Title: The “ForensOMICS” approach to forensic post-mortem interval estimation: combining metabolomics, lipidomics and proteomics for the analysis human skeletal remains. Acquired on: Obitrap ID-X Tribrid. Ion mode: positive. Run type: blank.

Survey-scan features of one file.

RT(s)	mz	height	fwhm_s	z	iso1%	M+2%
99	605.424	2.4e5	2	-	-	-
99	751.518	2.2e5	2	1	75	-
99	569.315	2.2e5	2	-	-	-
99	649.450	2.2e5	2	-	-	-
99	683.972	2.0e5	2	2	78	-
99	727.999	1.9e5	2	2	67	-
99	501.341	1.9e5	2	-	-	-
99	705.986	1.8e5	2	2	63	-
100	355.283	2.6e5	2	-	-	-
100	365.158	2.1e5	2	-	-	-
100	409.184	2.0e5	2	-	-	-
100	453.211	1.7e5	2	-	-	-
100	513.843	3.5e5	1	-	-	-
103	430.914	4.3e5	9	-	-	-
104	498.902	3.0e5	9	-	-	-
104	634.876	2.4e5	4	-	-	-
104	362.927	2.9e5	8	-	-	-
104	566.889	2.8e5	7	-	-	-
104	702.864	2.2e5	4	-	-	-
104	535.335	2.2e5	5	2	64	-
104	446.888	2.5e5	10	-	-	-
104	557.348	2.2e5	5	2	56	-
104	579.361	2.1e5	5	2	70	-
105	513.322	2.9e5	5	2	41	-
105	623.388	2.3e5	4	2	65	-
105	491.309	2.2e5	6	2	57	-
106	713.974	2.6e5	1	-	-	-
106	691.961	1.8e5	5	-	-	-
106	876.531	1.8e5	7	1	74	-
106	920.558	1.8e5	3	-	-	-
106	469.296	2.3e5	5	-	-	-
108	514.876	2.2e5	10	-	-	-
108	582.863	1.8e5	9	-	-	-
109	591.387	4.1e5	2	-	-	-
109	547.361	4.0e5	2	1	35	-
109	723.466	3.3e5	2	-	-	-
109	621.397	2.8e5	2	-	-	-
109	503.335	2.7e5	6	-	-	-
109	669.948	2.1e5	2	-	-	-
109	811.518	2.0e5	2	-	-	-
109	625.922	2.0e5	5	-	-	-
109	758.000	2.0e5	9	-	-	-
109	735.987	1.8e5	6	-	-	-
109	753.475	1.8e5	4	-	-	-
109	443.234	3.5e5	5	1	31	-
109	700.427	2.1e5	6	1	42	-
109	797.500	2.0e5	1	-	-	-
109	533.345	2.6e5	6	-	-	-
109	656.401	1.8e5	5	-	-	-
110	744.453	2.8e5	6	1	44	-
110	788.479	2.6e5	7	-	-	-
110	832.505	2.2e5	7	-	-	-
110	647.935	2.0e5	8	-	-	-
111	679.440	3.6e5	2	-	-	-
111	577.371	2.1e5	2	-	-	-
111	536.404	2.0e5	1	-	-	-
111	646.971	2.4e5	2	-	-	-
114	923.636	1.8e5	3	-	-	-
114	621.396	3.0e5	2	-	-	-
114	892.541	2.4e5	3	-	-	-
114	811.518	2.1e5	3	-	-	-
115	463.343	2.7e5	2	2	43	-
115	945.651	2.6e5	2	-	-	-
115	848.514	2.3e5	4	-	-	-
115	893.545	2.2e5	1	-	-	-
115	936.567	2.1e5	2	-	-	-
115	534.721	2.1e5	2	-	-	-
115	647.935	1.7e5	2	-	-	-
115	636.398	3.6e5	1	-	-	-
115	637.114	2.8e5	2	-	-	-
115	761.546	2.6e5	2	1	44	-
115	666.132	2.5e5	2	-	-	-
115	805.572	2.3e5	1	-	-	-
115	381.341	2.0e5	2	-	-	-
115	525.043	1.9e5	2	-	-	-
115	699.957	1.9e5	3	-	-	-
115	771.553	1.9e5	1	-	-	-
115	514.422	1.7e5	2	-	-	-
117	680.425	4.1e5	5	-	-	-
117	612.761	3.2e5	1	-	-	-
117	441.330	2.7e5	1	-	-	-
117	724.452	2.5e5	5	-	-	-
117	729.591	1.8e5	2	-	-	-
117	409.372	3.9e5	4	-	-	-
117	488.326	3.1e5	4	-	-	-
117	489.358	2.3e5	5	-	-	-
117	804.489	2.1e5	5	1	61	-
117	576.378	2.1e5	4	-	-	-
117	460.295	2.0e5	5	-	-	-
118	592.372	2.4e5	5	1	35	-
118	760.463	2.3e5	4	-	-	-
118	548.346	2.3e5	3	-	-	-
118	577.412	1.8e5	5	-	-	-
119	539.384	4.9e5	1	-	-	-
119	858.602	4.8e5	2	-	-	-
119	636.780	3.9e5	3	-	-	-
119	923.637	3.8e5	1	-	-	-
119	651.484	3.4e5	2	-	-	-
119	788.609	3.3e5	1	1	60	-
119	713.010	2.9e5	3	-	-	-
119	642.479	2.6e5	2	-	-	-
119	739.537	2.5e5	1	2	68	-
119	668.984	2.5e5	2	-	-	-
119	624.958	2.3e5	1	-	-	-
119	536.404	2.3e5	3	-	-	-
119	848.631	2.3e5	2	-	-	-
119	596.510	2.3e5	1	-	-	-
119	780.012	2.3e5	1	-	-	-
119	696.012	2.1e5	1	-	-	-
119	784.064	2.0e5	2	-	-	-
119	473.345	2.0e5	4	-	-	-
119	967.664	1.8e5	1	2	98	-
119	992.745	5.5e5	2	-	-	-
119	1168.849	4.9e5	1	-	-	-
119	533.384	4.8e5	6	-	-	-
119	534.387	4.7e5	2	-	-	-
119	1124.823	4.5e5	2	1	73	29
119	964.714	4.2e5	2	-	-	-
119	901.625	4.2e5	2	-	-	-
119	716.552	4.1e5	2	-	-	-
119	772.614	4.0e5	1	-	-	-
119	541.451	4.0e5	1	-	-	-
119	689.524	3.8e5	2	1	25	-
119	679.439	3.7e5	1	-	-	-
119	629.468	3.6e5	3	-	-	-
119	760.578	3.5e5	1	1	31	-
119	876.661	3.5e5	4	-	-	-
119	920.687	3.5e5	2	-	-	-
119	880.615	3.4e5	2	-	-	-
119	453.399	3.4e5	7	-	-	-
119	1008.739	3.2e5	1	-	-	-
119	905.696	3.2e5	2	-	-	-
119	665.424	3.1e5	1	-	-	-
119	598.489	3.1e5	2	-	-	-
119	629.503	3.0e5	1	-	-	-
119	621.397	3.0e5	2	-	-	-
119	717.521	3.0e5	3	-	-	-
119	1081.801	2.9e5	5	-	-	-
119	492.364	2.8e5	5	-	-	-
119	1140.819	2.8e5	1	1	89	-
119	945.651	2.8e5	1	2	121	-
119	532.352	2.4e5	5	-	-	-
119	666.467	2.3e5	3	-	-	-
119	804.604	2.3e5	1	-	-	-
119	504.321	2.3e5	6	-	-	-
119	716.437	2.2e5	3	-	-	-
119	922.667	2.1e5	2	-	-	-
119	767.492	2.1e5	2	-	-	-
119	709.449	2.0e5	2	-	-	-
119	514.377	2.0e5	5	-	-	-
119	864.625	2.0e5	3	-	-	-
119	811.518	1.9e5	1	-	-	-
119	621.438	1.8e5	5	-	-	-
119	1097.795	1.8e5	3	-	-	-
119	602.944	1.8e5	3	-	-	-
119	665.464	1.7e5	3	-	-	-
119	620.404	1.7e5	4	-	-	-
119	429.319	1.7e5	4	-	-	-
119	568.442	1.7e5	2	-	-	-
119	844.586	2.5e5	2	-	-	-
119	730.532	1.7e5	2	-	-	-
120	448.338	3.5e5	6	2	49	-
120	594.947	2.3e5	2	-	-	-
121	727.026	3.6e5	2	-	-	-
121	760.541	3.3e5	5	-	-	-
121	865.596	2.8e5	2	-	-	-
121	524.709	2.7e5	3	-	-	-
121	651.456	2.6e5	1	3	73	-
121	509.699	2.1e5	2	-	-	-
121	782.493	2.0e5	3	-	-	-
121	379.362	1.9e5	3	-	-	-
122	510.034	2.0e5	3	-	-	-
122	1228.871	2.4e5	2	1	61	-
122	680.807	2.1e5	3	-	-	-
122	994.751	1.8e5	4	-	-	-
122	510.168	4.1e5	4	1	38	34
122	650.415	3.3e5	6	-	-	-
122	738.467	3.1e5	3	-	-	-
122	502.342	3.1e5	4	-	-	-
122	606.388	3.0e5	5	-	-	-
122	586.166	2.7e5	3	-	-	-
122	859.103	2.1e5	5	-	-	-
122	546.367	2.7e5	6	-	-	-
122	503.373	2.4e5	3	-	-	-
123	878.641	5.0e5	1	-	-	-
123	547.399	5.0e5	3	-	-	-
123	1037.774	4.7e5	1	-	-	-
123	1052.766	4.6e5	1	-	-	-
123	832.636	4.1e5	2	-	-	-
123	1212.876	3.9e5	2	-	-	-
123	694.441	3.7e5	6	1	49	-
123	642.515	3.1e5	1	-	-	-
123	861.670	3.0e5	1	-	-	-
123	1184.845	3.0e5	2	1	83	-
123	773.618	2.8e5	1	-	-	-
123	572.464	2.8e5	3	-	-	-
123	590.393	2.6e5	2	-	-	-
123	695.511	2.6e5	2	-	-	-
123	910.124	2.5e5	2	-	-	-
123	1009.743	2.5e5	1	-	-	-
